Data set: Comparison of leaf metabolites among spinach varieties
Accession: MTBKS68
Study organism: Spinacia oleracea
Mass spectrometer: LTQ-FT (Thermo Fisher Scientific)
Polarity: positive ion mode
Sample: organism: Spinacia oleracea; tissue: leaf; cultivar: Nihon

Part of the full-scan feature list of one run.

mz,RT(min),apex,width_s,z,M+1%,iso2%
143.118,46.39,7.4e3,18,-,-,-
1253.533,46.39,6.6e3,35,-,-,-
1141.658,46.45,1.1e4,62,-,-,-
378.046,46.45,4.8e3,11,-,-,-
624.387,46.49,9.5e3,10,-,-,-
1200.769,46.49,6.6e3,23,-,-,-
610.305,46.49,3.9e3,18,-,-,-
1071.569,46.52,2.2e4,11,3,106,-
327.271,46.52,8.2e3,47,-,-,-
540.620,46.52,7.6e3,15,-,-,-
541.274,46.52,5.9e3,21,-,-,-
788.506,46.52,5.5e3,29,-,-,-
756.522,46.52,5.2e3,37,-,-,-
236.184,46.55,3.9e4,13,-,-,-
787.589,46.55,1.7e4,44,-,-,-
776.539,46.55,7.4e3,19,-,-,-
862.552,46.55,7.2e3,23,-,-,-
223.406,46.55,5.8e3,33,-,-,-
768.553,46.58,6.5e3,17,-,-,-
188.017,46.58,5.8e3,44,-,-,-
393.291,46.58,5.4e3,66,-,-,-
393.803,46.58,4.9e3,9,-,-,-
609.263,46.61,1.9e4,41,-,-,-
338.341,46.61,9.3e3,36,-,-,-
716.549,46.61,5.7e3,90,-,-,-
1123.714,46.61,5.3e3,15,-,-,-
188.019,46.65,7.2e3,29,-,-,-
835.517,46.68,4.0e3,15,-,-,-
1111.126,46.71,8.3e3,30,-,-,-
380.022,46.71,6.7e3,9,-,-,-
236.184,46.74,3.7e4,17,-,-,-
280.248,46.74,9.3e3,13,-,-,-
601.443,46.74,8.5e3,40,1,58,-
570.325,46.74,7.9e3,11,-,-,-
615.404,46.74,7.1e3,26,-,-,-
540.934,46.74,5.1e3,36,-,-,-
300.713,46.77,1.3e4,38,-,-,-
774.564,46.77,8.2e3,66,1,76,-
583.414,46.80,3.2e4,13,1,41,-
635.430,46.83,3.1e4,29,1,43,-
